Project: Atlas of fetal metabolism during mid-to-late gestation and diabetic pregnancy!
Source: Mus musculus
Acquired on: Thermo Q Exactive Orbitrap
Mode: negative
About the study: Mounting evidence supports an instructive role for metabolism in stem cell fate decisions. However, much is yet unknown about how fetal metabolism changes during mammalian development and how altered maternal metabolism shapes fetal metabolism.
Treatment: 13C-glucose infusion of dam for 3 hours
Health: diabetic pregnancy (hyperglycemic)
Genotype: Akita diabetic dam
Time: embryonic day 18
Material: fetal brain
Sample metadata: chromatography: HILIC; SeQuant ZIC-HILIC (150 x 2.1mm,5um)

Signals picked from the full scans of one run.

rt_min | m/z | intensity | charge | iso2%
8.02 | 127.075 | 2.6e4 | - | -
8.07 | 315.094 | 1.9e5 | - | -
8.07 | 317.101 | 6.5e4 | - | -
8.07 | 382.098 | 5.0e4 | - | -
8.07 | 244.019 | 4.4e4 | - | -
8.07 | 217.081 | 4.1e4 | - | -
8.07 | 389.094 | 3.8e4 | - | -
8.07 | 148.072 | 3.8e4 | - | -
8.07 | 142.049 | 3.6e4 | - | -
8.07 | 469.096 | 3.4e4 | - | -
8.07 | 90.045 | 3.4e4 | - | -
8.07 | 482.117 | 2.3e4 | - | -
8.12 | 532.151 | 1.9e5 | - | -
8.12 | 71.012 | 1.1e5 | - | -
8.12 | 316.097 | 7.2e4 | - | -
8.12 | 715.216 | 5.8e4 | - | -
8.12 | 96.975 | 5.2e4 | - | -
8.12 | 290.098 | 2.6e4 | - | -
8.17 | 196.021 | 1.7e5 | - | -
8.17 | 371.068 | 1.7e5 | - | -
8.17 | 329.058 | 1.3e5 | - | -
8.17 | 304.077 | 9.7e4 | - | -
8.17 | 132.033 | 7.8e4 | - | -
8.17 | 132.023 | 7.3e4 | - | -
8.17 | 397.127 | 6.5e4 | - | -
8.17 | 490.141 | 6.0e4 | - | -
8.17 | 385.126 | 5.7e4 | - | -
8.17 | 283.096 | 5.4e4 | - | -
8.17 | 174.222 | 5.2e4 | - | -
8.17 | 287.048 | 4.9e4 | - | -
8.17 | 133.025 | 4.7e4 | - | -
8.17 | 374.083 | 4.1e4 | - | -
8.17 | 116.045 | 3.6e4 | - | -
8.17 | 236.076 | 3.5e4 | - | -
8.17 | 117.008 | 3.1e4 | - | -
8.23 | 174.072 | 1.5e5 | - | -
8.23 | 154.010 | 7.8e4 | - | -
8.23 | 268.084 | 3.8e4 | - | -
8.23 | 269.088 | 3.3e4 | - | -
8.23 | 549.130 | 3.1e4 | - | -
